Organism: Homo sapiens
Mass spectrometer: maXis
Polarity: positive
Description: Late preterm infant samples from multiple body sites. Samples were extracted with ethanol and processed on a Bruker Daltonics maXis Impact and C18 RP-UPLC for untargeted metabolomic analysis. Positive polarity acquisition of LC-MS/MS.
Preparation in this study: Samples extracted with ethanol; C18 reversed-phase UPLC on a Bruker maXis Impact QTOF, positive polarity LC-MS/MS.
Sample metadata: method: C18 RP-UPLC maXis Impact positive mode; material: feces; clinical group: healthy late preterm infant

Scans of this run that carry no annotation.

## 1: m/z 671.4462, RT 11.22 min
(174.0721, 6.71) (203.0944, 4.54) (204.0913, 3.37) (232.1145, 6.43) (233.1109, 2.93)
(247.0504, 2.74) (249.0631, 7.20) (261.1346, 5.53) (262.1305, 3.07) (305.0915, 2.87)
(307.1016, 5.43) (309.1012, 3.19) (365.1411, 4.90) (389.2505, 2.73) (447.2899, 4.44)
(481.2325, 4.19) (505.3372, 4.50) (539.2735, 4.39) (563.3776, 4.23) (597.3141, 3.03)
(621.4193, 4.26) (655.3593, 3.17) (667.4589, 5.15) (667.7937, 73.58) (668.1272, 100.00)
(668.4614, 64.26) (668.7951, 20.74) (669.1348, 5.72)

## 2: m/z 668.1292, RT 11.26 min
(117.0911, 7.39) (157.1046, 4.27) (174.0708, 6.28) (175.1336, 6.05) (186.1255, 4.62)
(233.1743, 4.65) (313.1979, 4.25) (331.2099, 4.15) (342.2224, 4.18) (351.2254, 4.50)
(380.2467, 9.73) (380.7478, 4.48) (389.2512, 10.53) (409.2678, 10.84) (438.2878, 11.49)
(438.7896, 7.39) (447.2950, 15.59) (467.3105, 10.24) (467.8117, 4.80) (496.3324, 6.11)
(496.8362, 4.01) (505.3351, 10.36) (525.3527, 5.32) (554.3752, 4.08) (563.3788, 11.84)
(621.4214, 14.09) (622.4269, 5.93) (668.1280, 100.00)

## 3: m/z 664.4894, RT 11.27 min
(117.0912, 56.64) (157.1226, 25.59) (175.1333, 48.27) (186.1243, 23.63) (233.1772, 26.15)
(313.2008, 34.33) (331.2111, 27.25) (351.2250, 27.64) (371.2395, 37.57) (380.2483, 52.64)
(389.2509, 93.70) (409.2693, 78.76) (438.2897, 80.22) (438.7928, 49.63) (447.2928, 100.00)
(448.2987, 29.35) (467.3092, 62.94) (467.8135, 37.28) (496.3303, 68.21) (496.8357, 32.59)
(505.3359, 84.91) (506.3405, 24.99) (525.3521, 42.82) (563.3781, 82.18) (564.3838, 25.29)
(583.3929, 23.08) (621.4189, 75.68) (622.4244, 22.94)

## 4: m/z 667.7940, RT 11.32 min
(99.0806, 2.84) (117.0911, 4.61) (157.1226, 4.04) (175.1328, 4.60) (233.1756, 2.31)
(313.2011, 3.31) (342.2198, 2.51) (351.2263, 3.05) (380.2482, 4.88) (389.2505, 5.50)
(409.2691, 5.64) (409.7708, 2.56) (438.2884, 8.75) (438.7929, 2.35) (447.2930, 10.14)
(448.3005, 2.47) (467.3140, 5.54) (467.8131, 2.58) (496.3339, 4.08) (505.3344, 6.80)
(525.3557, 5.04) (525.8558, 2.32) (554.3779, 3.36) (563.3795, 6.82) (564.3813, 2.69)
(621.4199, 8.95) (622.4183, 3.25) (667.7939, 100.00)

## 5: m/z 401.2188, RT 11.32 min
(115.9662, 8.86) (116.9716, 3.97) (117.9607, 4.43) (147.1168, 11.30) (148.1205, 4.71)
(191.1446, 12.50) (208.0414, 4.57) (246.0881, 6.13) (248.0678, 22.83) (249.0857, 6.04)
(250.0612, 9.32) (263.0553, 4.43) (264.0379, 5.26) (264.1040, 20.90) (266.0922, 6.82)
(271.1100, 13.20) (278.0818, 8.76) (291.0781, 4.24) (325.1531, 11.30) (328.0357, 4.66)
(344.6622, 13.93) (345.1676, 7.84) (352.6808, 100.00) (353.1820, 41.02) (353.6777, 29.52)
(354.1819, 13.33) (354.6799, 3.88) (399.3110, 92.38)

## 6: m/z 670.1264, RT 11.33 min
(203.0921, 2.73) (249.0607, 2.55) (447.2920, 2.50) (505.3349, 2.94) (621.4222, 2.61)
(667.4591, 84.33) (667.7935, 100.00) (668.1285, 62.60) (668.4612, 30.32)

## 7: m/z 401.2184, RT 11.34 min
(115.9653, 12.29) (116.9711, 9.87) (133.9742, 6.77) (147.1180, 25.42) (191.1444, 26.71)
(192.1478, 4.72) (208.0385, 7.03) (246.0916, 8.66) (248.0690, 22.16) (249.0770, 5.41)
(250.0632, 8.56) (264.1021, 25.46) (266.0983, 12.76) (271.1068, 12.23) (291.0828, 5.04)
(324.6506, 18.32) (325.1511, 5.20) (329.0424, 4.67) (330.0318, 5.25) (344.6644, 15.49)
(345.1697, 9.66) (345.6710, 5.93) (352.6805, 85.55) (353.1839, 32.50) (353.6835, 27.83)
(354.1794, 10.24) (354.6753, 6.20) (399.3065, 100.00)

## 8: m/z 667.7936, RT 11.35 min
(117.0921, 6.85) (175.1336, 4.95) (233.1755, 2.93) (249.0635, 2.48) (313.1983, 3.65)
(331.2082, 3.38) (351.2253, 3.08) (371.2436, 3.80) (380.2478, 4.22) (380.7496, 2.83)
(389.2509, 5.52) (409.2679, 5.80) (409.7690, 2.66) (438.2908, 7.65) (438.7891, 3.14)
(447.2933, 9.10) (448.2956, 3.02) (467.3119, 7.74) (467.8146, 2.69) (496.2724, 3.39)
(496.3333, 4.84) (505.3369, 7.09) (525.3545, 5.37) (554.3770, 2.56) (563.3793, 5.56)
(564.3800, 2.62) (621.4200, 6.71) (667.7946, 100.00)

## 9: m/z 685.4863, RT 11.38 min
(87.0450, 41.09) (99.0825, 68.57) (108.0863, 41.86) (115.0743, 55.80) (117.0902, 100.00)
(157.1241, 54.63) (174.0710, 38.37) (175.1321, 99.60) (203.0931, 51.91) (233.1132, 41.86)
(233.1762, 61.60) (261.1365, 44.94) (290.1589, 33.71) (371.2403, 38.74) (380.2469, 66.63)
(403.2514, 36.43) (409.2628, 88.74) (409.7742, 62.00) (438.2889, 58.11) (438.7975, 34.49)
(447.2882, 68.97) (467.3088, 74.00) (496.3310, 69.37) (505.3322, 100.00) (525.3527, 62.80)
(621.4221, 50.77) (679.4601, 46.51) (680.4674, 33.71)

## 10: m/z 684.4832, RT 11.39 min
(99.0796, 29.15) (115.0775, 43.90) (117.0921, 55.18) (157.1225, 61.13) (319.1889, 28.83)
(350.2194, 35.42) (367.1390, 29.79) (380.2481, 56.10) (380.7531, 41.06) (387.2416, 38.23)
(389.2526, 51.07) (408.2554, 30.40) (409.2687, 100.00) (438.2935, 59.86) (438.7911, 28.83)
(447.2939, 95.61) (467.3118, 83.69) (468.3165, 29.79) (496.3377, 29.79) (505.3348, 74.61)
(525.3514, 40.43) (561.3631, 31.67) (563.3755, 71.78) (564.3774, 40.43) (621.4206, 33.86)
(661.4508, 29.79) (679.4651, 89.65) (680.4642, 29.47)

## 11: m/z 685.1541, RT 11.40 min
(115.0736, 72.90) (117.0917, 98.19) (157.1032, 37.77) (175.1345, 57.03) (186.1242, 45.58)
(215.1460, 29.42) (233.1759, 43.24) (380.2437, 66.16) (387.2310, 31.25) (389.2496, 55.22)
(409.2717, 58.35) (409.7723, 36.99) (438.2913, 62.74) (438.7929, 42.97) (445.2827, 67.97)
(447.2955, 100.00) (466.3108, 29.69) (467.3087, 49.22) (467.8063, 41.14) (496.3279, 67.97)
(503.3218, 43.75) (505.3369, 81.01) (525.3470, 55.71) (525.8511, 36.72) (561.3593, 34.38)
(563.3695, 53.37) (621.4183, 59.13) (679.4606, 95.56)

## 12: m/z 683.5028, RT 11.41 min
(117.0905, 41.60) (175.1339, 82.62) (233.1759, 35.21) (313.1990, 57.42) (337.1057, 34.01)
(338.1075, 27.81) (351.2306, 45.80) (365.1393, 82.18) (366.1395, 85.99) (367.1439, 29.20)
(380.2446, 38.79) (389.2528, 64.40) (409.2686, 72.41) (429.2869, 35.01) (438.2890, 93.21)
(447.2934, 100.00) (467.3030, 54.98) (467.8122, 41.60) (496.3323, 42.21) (496.8392, 42.41)
(503.3195, 26.20) (505.3357, 50.98) (525.3571, 44.80) (554.3746, 36.60) (563.3708, 45.19)
(621.4151, 42.21) (679.4637, 81.59) (680.4667, 29.00)

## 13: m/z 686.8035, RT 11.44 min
(99.0804, 3.68) (117.0918, 6.47) (157.1225, 4.46) (175.1335, 7.75) (186.1257, 5.24)
(371.2477, 3.07) (380.2466, 5.35) (380.7493, 3.43) (389.2510, 8.44) (409.2682, 9.88)
(409.7671, 4.07) (437.2800, 3.21) (438.2914, 7.67) (438.7926, 3.33) (447.2922, 11.18)
(467.3102, 5.35) (496.3320, 5.08) (496.8335, 3.53) (505.3342, 8.31) (525.3525, 5.98)
(561.3646, 3.19) (563.3850, 7.65) (612.9262, 3.43) (621.4186, 8.89) (622.4254, 3.75)
(679.4607, 9.09) (680.4706, 3.63) (686.8051, 100.00)

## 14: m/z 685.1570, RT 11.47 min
(117.0914, 57.62) (157.1226, 33.89) (175.1319, 55.71) (186.1240, 43.12) (233.1749, 37.62)
(273.1870, 27.69) (313.1985, 37.84) (331.2119, 28.61) (371.2415, 37.04) (380.2472, 71.04)
(389.2519, 74.17) (409.2681, 83.64) (438.2890, 50.59) (438.7892, 39.14) (447.2964, 79.79)
(448.3027, 30.83) (467.3075, 65.09) (467.8100, 41.02) (496.3309, 53.61) (505.3345, 75.24)
(506.3379, 34.23) (525.3563, 39.01) (563.3760, 75.10) (583.3956, 28.86) (612.4175, 23.95)
(621.4178, 100.00) (622.4225, 28.98) (679.4643, 88.77)

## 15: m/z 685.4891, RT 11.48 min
(99.0819, 34.64) (115.0756, 38.84) (117.0910, 67.09) (157.1053, 30.54) (157.1215, 40.65)
(175.1337, 36.74) (186.1245, 37.60) (233.1751, 27.76) (313.1990, 34.06) (331.2123, 31.59)
(351.2253, 27.39) (371.2418, 32.45) (380.2485, 53.52) (389.2529, 71.92) (409.2708, 46.75)
(409.7658, 35.60) (438.2905, 60.50) (438.7928, 34.06) (447.2943, 100.00) (467.3078, 57.42)
(496.3303, 73.88) (505.3361, 84.62) (525.3521, 41.99) (563.3754, 64.21) (564.3788, 25.39)
(621.4218, 64.89) (679.4605, 54.10) (680.4631, 27.59)

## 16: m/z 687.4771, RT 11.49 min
(99.0810, 4.65) (117.0911, 8.41) (174.0728, 4.80) (175.1335, 5.39) (186.1240, 6.72)
(233.1760, 4.97) (313.1982, 7.10) (351.2249, 4.96) (371.2427, 5.17) (380.2485, 7.42)
(389.2530, 10.70) (409.2667, 13.12) (409.7722, 5.10) (438.2915, 10.59) (438.7931, 4.93)
(447.2944, 12.83) (467.3125, 10.35) (467.8138, 5.00) (496.3308, 7.67) (496.8308, 5.08)
(505.3361, 10.56) (525.3539, 8.12) (554.3748, 5.71) (563.3766, 10.21) (621.4193, 8.15)
(679.4586, 12.73) (680.4658, 5.95) (687.4746, 100.00)

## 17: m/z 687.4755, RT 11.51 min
(117.0909, 10.51) (175.1331, 5.77) (186.1242, 5.11) (233.1768, 4.89) (313.1982, 4.94)
(351.2266, 5.87) (371.2410, 3.91) (380.2466, 8.31) (389.2516, 8.93) (409.2699, 11.50)
(409.7684, 3.79) (438.2914, 11.05) (438.7908, 4.43) (447.2953, 13.07) (448.3029, 4.11)
(467.3085, 9.10) (467.8136, 5.16) (496.3310, 8.95) (496.8325, 4.66) (505.3380, 10.05)
(525.3550, 8.18) (525.8514, 4.57) (554.3716, 4.87) (563.3773, 8.55) (621.4214, 11.35)
(679.4640, 11.46) (680.4665, 4.04) (687.4771, 100.00)

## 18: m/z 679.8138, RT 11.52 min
(99.0808, 8.97) (115.0755, 9.21) (117.0908, 18.49) (157.1216, 16.05) (175.1341, 21.07)
(215.1441, 8.83) (233.1754, 15.60) (313.1972, 9.07) (331.2094, 8.14) (337.1059, 46.61)
(338.1098, 10.21) (342.2197, 10.31) (365.1376, 100.00) (366.1394, 21.03) (380.2492, 14.12)
(389.2498, 26.66) (409.2681, 25.15) (409.7721, 10.17) (438.2900, 22.64) (447.2958, 24.82)
(467.3104, 26.56) (467.8092, 7.90) (496.3325, 22.13) (505.3354, 19.56) (525.3522, 15.26)
(554.3749, 8.25) (563.3758, 17.36) (621.4204, 17.49)

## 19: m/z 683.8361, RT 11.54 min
(117.0906, 73.19) (175.1324, 43.97) (186.1255, 34.55) (233.1769, 28.12) (313.2005, 29.61)
(342.2228, 26.95) (351.2262, 38.77) (380.2458, 64.40) (389.2511, 74.61) (409.2678, 80.27)
(409.7726, 32.20) (438.2874, 59.62) (438.7917, 44.95) (447.2962, 86.62) (448.2981, 34.03)
(467.3107, 96.88) (467.8147, 42.09) (496.3275, 68.51) (496.8356, 43.31) (505.3357, 100.00)
(506.3438, 29.42) (525.3532, 35.45) (554.3771, 30.00) (563.3771, 76.17) (564.3835, 27.86)
(621.4205, 76.32) (679.4640, 90.62) (680.4637, 27.34)

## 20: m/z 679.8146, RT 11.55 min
(99.0786, 9.88) (117.0917, 17.97) (175.1329, 15.60) (186.1247, 15.28) (215.1451, 10.88)
(233.1752, 13.35) (313.1979, 12.31) (337.1033, 42.87) (338.1077, 9.34) (342.2203, 12.92)
(351.2285, 8.84) (365.1366, 100.00) (366.1398, 22.94) (371.2404, 15.36) (380.2479, 14.97)
(389.2521, 23.84) (409.2672, 26.10) (409.7704, 10.31) (438.2875, 36.04) (438.7906, 14.06)
(447.2930, 32.13) (467.3079, 23.16) (496.3301, 13.78) (505.3346, 29.49) (525.3558, 14.86)
(563.3804, 22.69) (621.4185, 24.84) (622.4198, 10.27)

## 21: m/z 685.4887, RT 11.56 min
(117.0912, 67.63) (157.1034, 28.32) (157.1228, 28.17) (175.1329, 51.22) (186.1226, 34.33)
(233.1756, 27.27) (313.2014, 36.96) (331.2094, 32.32) (351.2254, 38.65) (371.2415, 31.76)
(380.2479, 51.46) (389.2528, 87.89) (409.2684, 95.56) (438.2892, 69.38) (438.7912, 43.43)
(447.2964, 95.95) (448.2986, 37.45) (467.3109, 73.83) (467.8152, 39.65) (496.3326, 66.99)
(496.8336, 40.06) (505.3359, 76.95) (525.3505, 44.29) (554.3760, 32.18) (563.3786, 83.35)
(621.4235, 82.28) (622.4255, 31.27) (679.4630, 100.00)

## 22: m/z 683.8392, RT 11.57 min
(117.0911, 66.41) (157.1046, 31.79) (157.1216, 28.42) (175.1335, 64.16) (233.1750, 33.18)
(313.2002, 32.74) (331.2113, 33.67) (380.2476, 44.21) (380.7475, 29.74) (389.2529, 73.14)
(409.2691, 85.06) (409.7712, 43.21) (438.2898, 84.13) (438.7899, 30.66) (447.2948, 100.00)
(467.3095, 78.37) (467.8091, 36.47) (496.3336, 68.02) (496.8337, 28.61) (505.3340, 95.26)
(525.3521, 43.04) (554.3723, 34.55) (563.3820, 75.00) (583.3944, 35.42) (621.4224, 64.45)
(622.4249, 29.91) (679.4628, 94.04) (680.4698, 31.98)

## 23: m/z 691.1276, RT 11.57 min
(155.0778, 4.22) (174.0733, 8.89) (175.0692, 5.29) (203.0948, 6.03) (209.0308, 4.28)
(232.1101, 7.32) (247.0479, 5.35) (249.0648, 5.99) (251.0610, 3.50) (261.1356, 4.79)
(307.1064, 4.18) (309.1009, 4.46) (365.1467, 3.50) (423.1877, 4.09) (447.2918, 4.28)
(481.2281, 3.66) (505.3408, 3.62) (539.2757, 5.35) (563.3784, 5.22) (621.4198, 5.80)
(679.4614, 7.51) (680.4625, 3.66) (687.1392, 17.13) (687.4739, 100.00) (687.8101, 89.94)
(688.1415, 44.07) (688.4796, 10.76) (688.8095, 4.67)

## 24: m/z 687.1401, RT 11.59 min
(117.0920, 4.80) (175.1338, 3.85) (186.1248, 3.49) (233.1744, 2.51) (313.1998, 2.84)
(331.2088, 3.02) (351.2254, 2.53) (371.2418, 3.27) (380.2480, 5.80) (389.2513, 6.10)
(409.2689, 4.31) (409.7679, 3.74) (438.2868, 6.40) (438.7910, 3.72) (447.2933, 8.15)
(448.2986, 2.88) (467.3103, 6.70) (467.8115, 3.41) (496.3335, 4.69) (496.8331, 3.29)
(505.3370, 6.74) (525.3527, 2.70) (554.8739, 2.36) (563.3771, 5.83) (621.4209, 6.25)
(679.4608, 7.07) (680.4647, 2.58) (687.1406, 100.00)

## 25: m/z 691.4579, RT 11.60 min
(99.0781, 10.42) (157.1189, 6.73) (174.0680, 13.31) (203.0934, 14.81) (204.0908, 7.89)
(209.0303, 9.11) (232.1143, 10.28) (249.0612, 10.23) (261.1317, 8.08) (307.1044, 14.48)
(309.1013, 7.43) (365.1602, 6.77) (423.1905, 7.47) (447.2946, 6.96) (481.2341, 7.80)
(505.3355, 12.38) (539.2691, 12.51) (563.3754, 14.81) (597.3113, 7.10) (621.4208, 12.15)
(655.3542, 12.01) (679.4575, 16.81) (687.1502, 6.73) (687.4737, 28.08) (687.8087, 100.00)
(688.1447, 88.92) (688.4777, 35.18) (688.8122, 9.72)

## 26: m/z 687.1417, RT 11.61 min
(117.0919, 3.78) (157.1032, 3.22) (175.1325, 2.51) (186.1250, 2.46) (313.1999, 2.67)
(331.2096, 2.37) (351.2257, 2.50) (380.2487, 5.08) (389.2518, 6.36) (409.2676, 5.20)
(409.7669, 2.57) (438.2887, 6.80) (438.7876, 3.47) (447.2932, 6.91) (448.2945, 2.28)
(467.3112, 5.24) (467.8116, 2.75) (496.3285, 4.23) (496.8346, 3.66) (505.3354, 7.93)
(525.3541, 3.67) (554.3754, 3.46) (563.3779, 6.40) (583.3972, 2.98) (621.4216, 7.20)
(679.4615, 6.57) (680.4673, 3.03) (687.1400, 100.00)

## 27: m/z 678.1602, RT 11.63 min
(117.0918, 14.12) (157.1044, 7.29) (157.1235, 9.25) (175.1346, 15.36) (186.1225, 9.42)
(337.1049, 39.53) (338.1059, 7.49) (351.2225, 9.76) (351.7300, 8.07) (365.1364, 100.00)
(366.1424, 19.52) (380.2458, 12.61) (380.7474, 8.49) (389.2525, 9.45) (409.2671, 14.20)
(409.7690, 6.63) (438.2910, 33.37) (438.7876, 7.67) (447.2942, 15.36) (467.3094, 11.20)
(467.8092, 8.35) (496.3297, 13.54) (496.8307, 8.25) (505.3363, 16.08) (525.3557, 9.59)
(554.3750, 8.49) (563.3744, 15.05) (621.4199, 8.42)

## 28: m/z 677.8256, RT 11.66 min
(115.0773, 5.83) (117.0912, 11.16) (157.1206, 5.20) (175.1326, 11.99) (186.1241, 5.83)
(215.1473, 6.63) (233.1763, 9.16) (313.1990, 5.04) (337.1042, 52.59) (338.1096, 9.26)
(365.1356, 100.00) (366.1399, 17.19) (380.2449, 7.74) (389.2528, 8.91) (390.2616, 6.05)
(409.2678, 13.98) (437.2798, 5.36) (438.2928, 14.33) (438.7928, 8.75) (447.2950, 12.78)
(467.3090, 10.08) (467.8107, 5.99) (496.3287, 9.86) (505.3348, 13.16) (525.3505, 7.48)
(525.8511, 5.23) (563.3799, 5.07) (621.4242, 10.17)

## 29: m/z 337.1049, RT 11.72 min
(115.9637, 5.39) (335.1881, 9.97) (337.1054, 100.00)

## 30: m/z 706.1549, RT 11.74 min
(87.0439, 3.66) (117.0905, 2.74) (157.1212, 2.33) (175.1347, 3.86) (186.1200, 2.51)
(215.1456, 3.52) (313.1975, 3.43) (365.1380, 38.37) (366.1369, 7.24) (380.2510, 7.67)
(380.7537, 3.08) (389.2534, 4.20) (409.2710, 5.62) (438.2885, 9.75) (439.3015, 2.72)
(447.2925, 8.41) (467.3061, 5.92) (467.8120, 3.08) (496.3361, 5.28) (496.8319, 2.31)
(505.3369, 9.55) (506.3407, 3.38) (525.3507, 4.75) (563.3862, 6.40) (564.3851, 2.47)
(621.4218, 5.00) (679.4631, 7.61) (706.1517, 100.00)
